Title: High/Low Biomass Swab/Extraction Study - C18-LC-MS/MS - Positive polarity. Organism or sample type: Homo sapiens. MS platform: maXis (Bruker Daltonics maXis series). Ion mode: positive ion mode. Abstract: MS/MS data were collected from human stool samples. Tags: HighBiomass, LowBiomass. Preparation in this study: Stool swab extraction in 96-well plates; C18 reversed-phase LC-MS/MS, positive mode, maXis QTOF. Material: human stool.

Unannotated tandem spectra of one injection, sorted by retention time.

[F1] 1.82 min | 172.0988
<peaks>
150.0102   100
155.1067   94
132.0011   87
109.1058   76
84.9597   66
119.0848   66
127.0774   65
125.9882   62
119.0132   59
107.0883   58
106.0416   53
137.0953   51
151.9867   50
110.1028   50
150.0346   50
167.0182   50
114.0907   46
135.9431   44
129.9714   43
101.0229   39
137.0394   37
143.9914   37
131.0890   36
172.0949   35
122.1373   24
</peaks>

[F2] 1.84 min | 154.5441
<peaks>
105.0347   100
100.9929   61
143.0554   59
107.0822   56
134.0328   50
91.8966   48
77.0440   42
91.0542   39
129.0957   39
143.9747   39
106.0375   38
114.9556   35
115.0707   34
113.9643   32
113.9368   31
134.0535   30
137.0278   27
142.9317   15
144.8420   11
</peaks>

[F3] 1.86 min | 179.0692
<peaks>
158.0388   100
105.0357   79
166.0583   59
119.0176   45
137.0186   45
106.0376   44
161.0137   44
150.0138   40
179.0686   40
139.9643   39
138.0585   38
169.0698   38
173.0483   38
118.0468   38
163.9925   37
138.9945   36
121.0764   32
141.0531   31
132.0029   27
81.0689   26
157.0580   26
169.9110   26
97.9670   26
116.0025   21
162.0075   21
</peaks>

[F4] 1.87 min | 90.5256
<peaks>
88.0233   100
79.0175   59
88.5241   33
85.5178   23
79.0339   13
79.4676   10
</peaks>

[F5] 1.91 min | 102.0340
<peaks>
79.0170   100
88.0239   88
84.9574   32
89.0186   19
91.0257   19
97.0315   18
82.0186   17
100.0282   15
85.1082   8
91.0694   5
</peaks>

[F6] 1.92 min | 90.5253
<peaks>
79.0179   100
79.5154   45
90.5238   42
88.0214   41
</peaks>

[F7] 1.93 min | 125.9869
<peaks>
84.9588   100
88.0254   76
107.0884   59
106.9901   51
92.9882   47
125.9905   43
</peaks>

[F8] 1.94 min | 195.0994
<peaks>
195.0975   100
130.9684   68
183.0918   37
170.9778   34
172.0741   34
124.9652   30
94.0553   28
118.0306   28
153.9515   28
172.9541   28
133.0853   26
136.0706   25
133.0517   24
161.0649   24
159.0025   23
177.9736   23
105.0347   23
128.0182   21
154.1193   21
118.9178   20
160.9930   19
167.9806   18
89.0581   16
171.9619   16
137.0814   12
144.9713   11
145.1341   7
133.1389   2
</peaks>

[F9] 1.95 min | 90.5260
<peaks>
88.0222   100
79.5246   51
79.0183   47
85.5159   35
88.5241   35
90.5241   34
76.5144   23
</peaks>

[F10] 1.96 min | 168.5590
<peaks>
123.0817   100
144.9603   74
145.0646   69
85.0661   62
95.0858   53
154.0279   51
128.9828   50
155.8370   50
83.0138   47
128.9444   46
145.0287   46
151.0714   46
105.0285   45
113.9452   45
79.9486   44
149.0087   44
139.1140   43
155.0437   43
150.9639   42
157.0540   42
149.9562   41
156.0480   40
159.0902   40
91.0542   39
116.9638   39
142.0583   39
133.0632   38
109.0394   37
150.0114   37
151.0958   37
141.0968   36
110.0069   36
167.0413   36
146.0338   34
145.9616   33
141.0568   32
</peaks>

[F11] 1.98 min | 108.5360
<peaks>
92.0510   100
88.0235   80
97.9918   64
106.0313   35
</peaks>

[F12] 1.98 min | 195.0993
<peaks>
195.0954   100
126.0484   67
173.0795   65
89.0768   55
117.0282   53
171.0557   52
153.9489   51
154.0007   51
163.0491   51
164.9842   51
177.0913   48
172.9880   45
175.0862   44
116.9659   43
172.0479   42
171.9686   41
172.9592   39
176.9344   38
177.0067   38
135.0820   38
101.0209   37
164.0712   37
130.9615   36
89.0578   34
135.0520   34
91.0580   34
178.1273   26
121.9769   25
176.9829   23
188.9897   23
143.0006   11
137.0557   9
</peaks>

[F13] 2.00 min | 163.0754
<peaks>
105.0319   100
139.9838   86
163.0776   62
106.0374   33
160.0520   23
143.0528   22
130.0438   22
143.9969   22
100.9888   21
151.0566   20
106.0865   18
116.0002   18
139.0670   18
140.9820   17
125.9893   16
150.0393   16
124.9881   16
124.1205   14
97.9924   14
84.9578   13
147.0805   13
140.1170   6
</peaks>

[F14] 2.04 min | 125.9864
<peaks>
84.9604   100
85.0440   95
102.9705   93
109.1057   86
105.0325   79
108.0864   67
85.9669   40
81.0724   21
</peaks>

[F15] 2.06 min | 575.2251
<peaks>
337.1057   100
261.1085   51
365.1371   33
338.1109   22
263.1227   13
366.1286   12
408.0639   11
262.1159   9
182.9978   9
321.1461   8
233.0826   8
265.1389   8
184.1103   7
149.0598   7
419.1833   7
339.1272   7
150.0567   7
243.0639   7
309.0800   7
347.1114   7
171.0508   7
404.1614   7
240.0449   7
262.0428   7
265.1031   6
295.1474   6
366.1607   6
438.0588   6
448.9869   6
265.0030   6
298.8547   6
469.2982   6
409.0645   6
339.1001   6
291.0289   6
301.1206   6
</peaks>

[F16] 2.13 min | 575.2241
<peaks>
337.1034   100
261.1088   53
365.1364   38
338.1060   24
262.1099   20
233.0777   20
201.9130   17
182.0549   15
522.0601   14
230.1681   14
315.0716   14
443.0536   14
176.0585   14
293.0401   14
162.0682   13
387.1217   13
181.0182   13
316.9944   13
338.0414   13
445.1989   12
291.0389   12
339.1416   12
486.0528   12
510.1452   12
426.0905   12
563.1126   12
260.9533   11
397.0897   11
441.1599   11
266.9970   11
442.0498   11
272.9982   10
234.9952   10
316.1029   10
411.0007   10
295.0345   10
</peaks>

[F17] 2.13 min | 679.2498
<peaks>
365.1354   100
337.1031   31
366.1376   18
527.6124   8
420.9759   8
339.1563   8
364.9554   8
229.9299   7
338.0997   7
335.2025   7
339.9183   7
525.6186   7
367.1389   7
367.9126   7
515.5887   6
585.0386   6
207.0606   6
267.0132   6
363.1649   6
476.1017   6
336.3866   6
189.9504   6
364.0027   6
444.0837   6
256.0434   5
365.0428   5
471.0094   5
488.5281   5
365.3906   5
394.9730   5
462.1028   5
315.0504   5
510.1363   5
328.9781   5
454.0604   5
463.1034   5
</peaks>

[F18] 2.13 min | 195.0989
<peaks>
195.0991   100
185.0502   84
169.0181   41
137.9814   40
87.0451   39
161.0826   38
174.0750   38
170.9726   37
97.0658   37
108.0431   36
186.0522   35
185.0988   33
185.0177   33
89.0618   31
178.1116   31
167.9806   30
173.0352   28
109.0332   27
109.9569   27
130.9639   27
176.9380   24
</peaks>

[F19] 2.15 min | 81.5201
<peaks>
79.0187   100
80.0108   41
</peaks>

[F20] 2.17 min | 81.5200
<peaks>
79.0169   100
</peaks>

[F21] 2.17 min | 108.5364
<peaks>
87.0043   100
97.0246   92
82.9975   85
88.0216   81
79.0180   76
</peaks>

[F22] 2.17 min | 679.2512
<peaks>
365.1361   100
337.1047   41
366.1404   19
338.1108   11
365.2973   9
444.0333   8
365.1832   8
291.0083   8
230.0384   8
237.1028   8
617.1979   8
648.6623   8
424.7945   7
502.1698   7
392.1567   7
571.1045   7
677.3132   7
594.5844   7
499.6557   7
105.0326   7
383.1029   7
485.3604   7
259.1418   7
366.1870   7
561.1797   7
327.8286   6
467.0866   6
451.1080   6
523.6011   6
553.1081   6
335.1842   6
347.1222   6
438.2998   6
493.8906   6
378.1264   6
438.0001   6
</peaks>

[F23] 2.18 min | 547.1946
<peaks>
337.1033   100
338.1057   28
233.0801   18
235.1109   16
230.0806   15
273.0803   14
334.0968   14
499.3224   14
227.1047   14
279.9801   14
290.0594   14
318.0926   14
338.1456   13
151.1081   13
231.1041   13
307.1916   13
317.1182   13
395.0677   13
324.0812   13
403.0187   12
276.0419   12
160.9892   12
239.0016   12
331.2248   12
383.7608   11
383.9439   11
349.1216   11
349.6977   11
371.1650   11
97.0246   11
274.9826   10
300.1516   10
397.9697   10
409.0440   10
185.1610   10
399.1604   10
</peaks>

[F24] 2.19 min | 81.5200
<peaks>
79.0180   100
79.0304   36
</peaks>

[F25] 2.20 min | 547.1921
<peaks>
337.1040   100
233.0797   43
338.1077   23
186.0792   20
404.6647   17
268.1905   16
100.9430   16
275.0452   16
247.1036   14
290.1203   14
207.0731   13
295.1983   13
205.0496   13
347.0703   12
527.4980   12
340.0538   12
517.1155   11
466.4078   11
197.0311   11
371.8202   11
176.9724   11
185.0825   11
325.1235   11
105.0326   11
312.0368   11
387.1254   11
115.9594   10
261.0592   10
311.1454   10
519.4828   10
192.0716   10
328.0446   10
185.0041   10
414.1019   10
239.0261   9
307.1497   9
</peaks>

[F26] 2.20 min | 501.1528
<peaks>
261.1093   100
501.1558   92
285.0763   44
338.1113   39
349.1736   34
401.1290   34
279.0361   32
295.0309   31
331.2102   30
234.0755   29
333.0981   27
87.0488   27
353.0741   27
167.0130   26
241.0406   26
342.1137   26
340.3728   26
366.1336   26
127.0415   25
230.0625   25
233.0819   25
301.1271   25
315.0821   24
318.0960   24
197.1109   23
207.0101   23
278.9962   23
321.8445   23
265.1516   22
268.1644   22
265.1289   21
303.1176   21
422.1146   21
235.0773   21
260.0899   21
309.0866   21
</peaks>

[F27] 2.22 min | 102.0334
<peaks>
88.0221   100
79.0171   55
97.0263   31
89.0393   27
91.0277   26
74.8969   24
84.9577   24
87.9601   17
98.1106   5
93.9627   2
</peaks>

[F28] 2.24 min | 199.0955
<peaks>
199.0939   100
181.0867   51
188.0862   42
168.1249   40
118.0457   39
137.0674   39
187.0650   38
109.0688   36
165.0967   36
183.1035   36
105.0335   34
153.0892   34
169.1230   33
177.0438   32
84.9396   32
139.0366   32
155.0153   31
155.0660   31
182.0119   29
125.0593   29
182.1353   27
111.0814   27
174.9785   27
115.9768   26
119.0591   26
170.0483   26
95.0470   25
163.0735   25
158.9598   25
191.0590   24
138.9593   24
181.1209   24
135.0752   23
91.0542   23
127.1155   20
151.9451   19
</peaks>

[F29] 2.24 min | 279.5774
<peaks>
268.0670   100
158.0187   29
273.0112   27
148.0637   27
167.0722   26
200.1005   26
185.0880   26
159.0300   25
223.0621   25
224.0856   25
201.0127   24
105.0348   24
215.0622   24
221.0868   23
259.1161   23
168.0785   22
237.0477   22
98.9731   21
270.0790   21
127.0437   21
177.0253   21
218.0582   21
259.0604   21
153.0524   20
170.0483   20
219.1733   20
251.0804   20
250.1036   20
186.0738   19
202.0486   19
246.0546   19
87.0451   19
258.1633   19
262.0270   19
233.0334   18
201.0796   18
</peaks>

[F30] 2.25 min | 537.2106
<peaks>
337.1028   100
225.1116   15
338.1068   15
365.1642   10
243.0605   9
115.0387   9
340.0721   9
331.1054   8
247.0724   8
358.0453   8
358.1168   8
291.0761   7
345.0915   7
139.9783   7
371.1343   7
237.0323   7
215.0302   7
281.0757   7
137.0581   7
185.0823   7
262.1139   7
106.0334   6
233.1396   6
287.0940   6
341.7020   6
183.0998   6
202.1362   6
336.1786   6
359.1032   6
478.9820   6
363.2330   6
487.5748   6
223.0838   6
251.1202   6
296.0153   6
377.1489   6
</peaks>
